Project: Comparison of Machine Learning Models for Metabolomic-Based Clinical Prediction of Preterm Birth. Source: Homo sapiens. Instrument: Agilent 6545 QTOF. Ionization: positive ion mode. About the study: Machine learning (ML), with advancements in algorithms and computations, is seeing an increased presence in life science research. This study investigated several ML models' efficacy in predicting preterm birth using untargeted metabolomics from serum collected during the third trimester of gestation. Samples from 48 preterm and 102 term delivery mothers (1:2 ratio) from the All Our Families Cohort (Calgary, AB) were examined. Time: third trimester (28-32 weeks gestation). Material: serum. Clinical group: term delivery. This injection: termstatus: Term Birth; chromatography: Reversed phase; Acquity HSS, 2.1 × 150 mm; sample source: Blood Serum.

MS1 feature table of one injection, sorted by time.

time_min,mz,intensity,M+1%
7.50,235.130,1.2e3,-
7.50,313.096,1.2e3,-
7.50,355.172,8.5e2,-
7.50,813.516,7.4e2,41
7.51,247.124,1.8e3,-
7.51,365.156,1.4e3,-
7.51,303.155,1.2e3,-
7.51,365.192,8.6e2,-
7.51,150.091,8.3e2,-
7.51,263.161,3.9e3,14
7.51,293.171,1.7e3,-
7.51,318.075,1.7e3,-
7.51,261.145,1.2e3,-
7.51,311.146,1.2e3,-
7.51,259.130,9.7e2,-
7.51,361.197,8.4e2,-
7.51,441.207,6.5e2,-
7.52,293.135,1.8e3,-
7.52,769.489,1.0e3,-
7.52,112.990,9.9e2,-
7.52,359.182,7.7e2,-
7.52,205.120,6.8e2,-
7.52,387.232,6.7e2,-
7.52,295.186,1.0e3,-
7.53,251.124,4.8e3,-
7.53,211.130,3.4e3,15
7.53,725.463,1.4e3,-
7.53,163.112,7.8e2,-
7.53,288.288,9.1e2,-
7.53,139.111,8.4e2,-
7.53,403.230,7.6e2,-
7.53,179.104,6.6e2,-
7.54,462.278,2.7e3,44
7.54,506.305,1.9e3,51
7.54,277.140,1.8e3,-
7.54,221.153,6.6e2,-
7.54,332.205,6.6e2,-
7.55,233.105,2.9e3,14
7.55,484.291,2.3e3,51
7.55,528.317,1.6e3,53
7.55,550.331,1.4e3,51
7.55,440.767,1.1e3,36
7.55,206.151,1.1e3,-
7.55,651.222,9.3e2,-
7.55,275.161,6.4e2,-
7.56,418.252,2.4e3,46
7.56,321.164,1.7e3,27
7.56,244.262,9.6e2,-
7.56,272.258,7.6e2,-
7.56,402.246,1.2e3,39
7.56,594.357,7.5e2,71
7.56,219.101,6.4e2,-
7.57,367.210,3.5e3,19
7.57,440.265,2.4e3,-
7.57,396.239,2.2e3,-
7.57,212.087,1.4e3,32
7.57,572.344,9.9e2,-
7.57,637.411,2.3e3,-
7.57,451.228,1.2e3,35
7.57,219.135,1.1e3,-
7.57,232.601,1.0e3,-
7.58,681.437,1.7e3,-
7.58,259.093,1.5e3,17
7.58,410.288,1.2e3,30
7.59,649.224,1.2e3,-
7.59,638.413,6.8e2,-
7.59,447.255,6.4e2,-
7.59,302.213,1.5e3,22
7.59,396.741,8.5e2,-
7.60,136.059,7.9e2,-
7.61,239.124,3.8e3,12
7.61,89.507,2.3e3,-
7.61,261.107,1.8e3,-
7.61,374.226,1.3e3,-
7.61,199.132,1.1e3,-
7.61,239.161,7.5e2,-
7.61,148.562,1.3e3,-
7.62,289.176,1.7e3,21
7.62,281.135,9.7e2,-
7.63,185.153,6.3e2,-
7.64,391.207,8.9e2,-
7.64,491.281,6.5e2,-
7.64,172.169,1.5e3,-
7.64,367.171,1.3e3,-
7.64,462.303,1.0e3,-
7.64,500.377,7.4e2,-
7.65,288.289,3.6e3,16
7.65,335.182,3.5e3,20
7.65,304.283,1.9e3,-
7.65,213.095,7.1e2,-
7.66,409.218,5.0e3,17
7.66,279.119,6.5e2,-
7.67,244.262,2.7e3,17
7.67,286.143,1.5e3,23
7.67,68.993,1.9e3,-
7.67,249.109,8.1e2,-
7.68,549.358,1.9e3,-
7.68,98.096,3.4e3,-
7.69,548.339,2.1e3,-
7.69,267.156,1.2e3,-
7.69,417.244,1.1e3,-
7.69,469.269,6.9e2,47
7.69,307.150,2.9e3,-
7.69,315.215,1.9e3,26
7.70,285.168,1.2e3,-
7.70,343.294,7.1e2,-
7.70,198.185,6.6e2,-
7.70,289.140,1.7e3,-
7.70,181.122,1.3e3,-
7.70,353.156,6.7e2,-
7.71,268.188,2.5e3,15
7.71,203.104,2.4e3,16
7.71,147.030,1.1e3,-
7.71,206.117,9.9e2,-
7.71,349.161,7.4e2,-
7.72,285.256,4.4e3,22
7.72,253.140,1.2e3,-
7.72,288.645,8.7e2,-
7.72,395.203,2.3e3,17
7.72,241.177,1.1e3,-
7.72,411.197,6.6e2,-
7.73,297.130,1.5e3,-
7.73,593.385,1.1e3,-
7.73,231.062,9.7e2,-
7.74,279.156,2.5e3,14
7.74,237.145,1.4e3,-
7.74,397.181,1.4e3,21
7.74,122.964,7.2e2,-
7.74,423.197,4.5e3,19
7.74,259.094,3.6e3,14
7.74,333.165,9.5e2,-
7.74,471.218,7.7e2,-
7.75,289.200,3.1e3,12
7.75,184.590,1.3e3,-
7.75,208.134,1.3e3,-
7.75,164.077,9.2e2,-
7.75,355.171,7.3e2,-
7.75,271.190,3.1e3,15
7.75,429.246,7.2e2,-
7.76,329.194,9.3e2,-
7.77,441.207,1.6e3,-
7.77,180.101,8.2e2,-
7.77,265.176,9.8e2,-
7.77,204.588,6.3e2,-
7.78,302.268,2.6e3,24
7.78,294.205,6.9e2,-
7.79,363.213,1.6e3,20
7.79,255.166,1.8e3,-
7.79,316.187,1.1e3,27
7.80,84.960,2.2e3,-
7.80,61.007,9.0e2,-
7.80,394.218,7.1e2,-
7.82,172.169,2.0e3,-
7.82,437.176,8.0e2,-
7.82,283.151,1.5e3,-
7.82,242.283,1.5e3,-
7.82,235.130,1.4e3,-
7.82,485.234,6.9e2,-
7.82,208.064,6.7e2,-
7.83,313.161,2.0e3,19
7.83,313.196,6.9e2,-
7.83,132.003,2.3e3,-
7.84,244.262,3.1e3,12
7.84,281.172,1.4e3,-
7.84,180.136,3.6e3,12
7.84,361.197,7.4e2,-
7.85,351.214,1.4e3,25
7.85,139.580,7.4e2,-
7.85,253.176,3.5e3,16
7.85,391.208,3.2e3,22
7.85,250.114,1.7e3,35
7.85,119.067,1.1e3,-
7.85,443.262,6.3e2,-
7.86,251.124,3.0e3,14
7.86,359.181,9.5e2,31
7.87,393.187,3.1e3,19
7.87,247.166,1.2e3,-
7.87,209.114,1.1e3,-
7.87,369.225,1.1e3,-
7.87,601.365,9.2e2,-
7.87,492.317,6.5e2,-
7.88,411.197,1.8e3,22
7.88,579.362,1.4e3,-
7.88,623.388,8.2e2,-
7.88,557.338,1.5e3,54
7.88,200.164,1.3e3,-
7.88,579.853,7.3e2,-
7.89,377.191,1.0e3,-
7.89,96.960,1.0e3,-
7.89,513.814,1.0e3,-
7.89,381.187,9.0e2,-
7.89,404.267,8.1e2,-
7.89,601.866,6.8e2,-
7.89,535.827,1.0e3,-
7.89,503.318,8.6e2,-
7.89,81.520,8.0e2,-
7.90,286.273,1.5e3,-
7.90,448.292,6.8e2,-
7.90,535.336,2.0e3,-
7.90,337.160,1.4e3,30
7.91,322.200,3.3e3,17
7.91,491.312,3.0e3,-
7.91,513.312,2.2e3,20
7.91,142.976,1.4e3,-
7.91,409.182,6.5e2,-
7.91,673.305,6.3e2,-
7.91,583.253,1.0e3,27
7.91,439.192,8.5e2,-
7.92,447.775,9.6e2,-
7.92,344.182,8.6e2,-
7.93,447.288,3.9e3,-
7.93,295.150,1.7e3,-
7.93,309.166,1.2e3,-
7.93,491.801,1.0e3,-
7.94,315.213,1.7e3,24
7.94,359.239,1.8e3,-
7.95,469.286,2.1e3,51
7.95,175.024,1.0e3,-
7.95,403.264,4.0e3,-
7.95,178.013,3.1e3,21
7.95,328.150,2.6e3,20
7.95,158.519,1.7e3,34
7.95,413.135,1.1e3,-
7.95,236.074,8.5e2,-
7.95,151.510,8.0e2,-
7.95,125.005,7.7e2,-
7.95,305.170,6.8e2,-
7.96,219.047,4.0e3,13
7.96,347.040,3.4e3,40
7.96,179.014,3.2e3,29
7.96,129.001,2.6e3,-
7.96,150.513,1.6e3,27
7.96,339.176,1.5e3,25
7.96,239.019,9.3e2,-
7.96,319.989,8.9e2,-
7.96,259.533,8.4e2,-
7.96,266.520,7.4e2,-
7.96,633.253,7.0e2,-
7.96,162.539,7.0e2,-
7.96,150.016,4.6e3,-
7.96,180.963,3.1e3,-
7.96,162.038,1.7e3,-
7.96,180.011,1.4e3,27
7.96,249.109,7.2e2,-
7.97,459.067,1.3e3,38
7.97,171.026,1.1e3,-
7.98,321.107,1.7e3,40
7.98,375.212,9.6e2,-
7.98,379.207,1.2e3,-
7.98,289.176,7.3e2,-
7.99,250.060,3.5e3,11
7.99,225.196,1.3e3,-
7.99,791.417,1.0e3,35
7.99,402.247,1.0e3,-
7.99,212.088,2.6e3,27
7.99,425.260,1.9e3,42
7.99,298.200,8.3e2,-
7.99,381.232,8.2e2,-
8.00,286.273,3.4e3,19
8.00,439.228,7.0e2,-
8.00,172.169,4.0e3,11
8.00,194.151,7.4e2,-
8.00,249.205,6.6e2,-
8.01,254.211,6.4e2,-
8.01,294.203,2.8e3,17
8.01,405.187,2.4e3,17
8.01,707.266,1.2e3,40
8.01,272.221,9.0e2,-
8.01,379.171,8.1e2,-
8.02,205.120,1.3e3,-
8.02,695.453,1.1e3,-
8.03,255.158,1.8e3,-
8.03,251.161,8.5e2,-
8.03,739.479,7.6e2,-
8.05,420.197,1.1e3,-
8.05,274.273,8.3e2,-
8.05,369.187,7.7e2,-
8.06,385.137,6.8e2,-
8.06,128.951,2.0e3,-
8.06,247.129,1.8e3,15
8.06,309.166,1.2e3,-
8.06,225.148,1.2e3,-
8.09,332.182,2.7e3,-
8.09,249.145,2.4e3,-
8.09,223.130,6.5e2,-
8.09,289.140,4.7e3,13
8.09,209.153,2.3e3,17
8.10,355.261,8.7e2,-
8.11,353.192,1.4e3,18
8.11,373.272,1.1e3,-
8.11,431.275,6.9e2,-
8.11,307.187,3.2e3,20
8.11,232.601,1.9e3,-
8.11,311.182,1.3e3,21
8.11,492.179,9.6e2,-
8.11,178.122,7.2e2,-
8.11,417.243,6.2e2,-
8.12,402.247,3.4e3,-
8.12,469.173,1.1e3,25
8.12,486.163,6.7e2,-
8.12,199.169,6.6e2,-
8.12,423.177,9.7e2,-
8.13,435.233,1.1e3,30
8.13,267.120,7.5e2,-
8.14,425.213,2.6e3,22
8.14,330.166,1.6e3,-
8.14,156.578,7.2e2,-
8.15,265.104,3.5e3,12
8.15,347.218,1.2e3,-
8.16,286.273,3.5e3,15
8.17,233.114,2.5e3,15
8.19,393.186,2.3e3,20
8.19,299.182,2.6e3,14
8.19,337.160,7.3e2,-
8.20,379.207,2.2e3,22
8.20,285.064,9.6e2,-
8.20,230.113,6.8e2,-
8.20,302.304,1.4e3,24
8.20,450.320,1.0e3,38
8.20,432.308,9.0e2,-
8.20,219.135,7.5e2,-
8.20,244.637,6.9e2,-
8.21,472.301,2.2e3,24
8.21,414.298,1.1e3,-
8.21,395.202,1.0e3,-
8.21,257.070,7.9e2,-
8.21,558.419,6.8e2,-
8.21,179.143,6.3e2,-
8.22,606.381,1.3e3,-
8.22,439.192,2.4e3,19
8.22,101.950,1.7e3,-
8.22,586.359,1.2e3,-
8.22,630.385,6.7e2,-
8.23,607.399,1.5e3,-
8.23,437.177,1.5e3,23
8.23,240.120,1.4e3,-
8.23,421.182,1.4e3,30
8.23,608.373,9.4e2,-
8.24,299.148,8.8e2,-
8.24,577.353,7.8e2,-
8.24,215.104,6.6e2,-
8.25,564.347,1.4e3,62
8.25,255.099,1.2e3,-
8.25,343.207,6.2e2,-
8.25,233.151,4.9e3,11
8.25,275.122,1.9e3,-
8.25,155.570,1.8e3,-
8.25,269.106,6.8e2,-
8.26,253.141,3.1e3,-
8.26,213.148,1.6e3,-
8.26,248.162,9.9e2,-
8.26,313.199,8.4e2,-
8.26,586.861,7.2e2,-
8.26,196.591,1.1e3,-
8.26,651.426,6.9e2,-
8.27,542.333,1.5e3,51
8.27,387.178,1.1e3,32
8.27,316.187,1.1e3,-
8.27,425.134,8.3e2,-
8.27,309.130,6.4e2,-
8.27,418.252,6.2e2,-
8.27,404.205,8.0e2,-
8.28,189.090,1.3e3,-
8.28,207.135,1.9e3,17
8.28,291.205,1.2e3,-
8.29,359.181,1.3e3,-
8.29,349.160,1.0e3,-
8.30,351.215,3.8e3,-
8.30,171.085,1.1e3,-
8.30,439.228,9.0e2,-
8.30,323.182,6.8e2,-
8.31,285.205,4.2e3,18
8.31,303.216,3.2e3,17
8.31,347.180,1.2e3,-
8.31,191.598,1.8e3,24
8.31,374.226,6.8e2,-
8.32,520.320,1.7e3,48
8.32,186.956,1.4e3,-
8.32,498.809,7.8e2,48
8.32,341.167,7.3e2,-
8.32,475.286,6.4e2,-
8.33,379.171,1.3e3,29
8.33,105.561,8.8e2,-
8.34,498.307,1.9e3,20
8.35,126.075,1.3e3,-
8.35,307.114,9.0e2,-
8.35,220.167,6.5e2,-
8.35,393.187,3.3e3,23
8.36,637.409,1.2e3,-
8.36,437.177,9.9e2,-
8.36,251.089,6.9e2,-
8.36,476.294,1.8e3,47
8.37,235.130,8.3e2,-
8.37,254.120,1.4e3,28
8.37,279.192,1.3e3,-
8.38,224.603,2.7e3,33
8.38,311.145,2.0e3,-
8.38,459.195,9.3e2,-
8.38,681.435,8.0e2,37
8.38,476.184,1.7e3,23
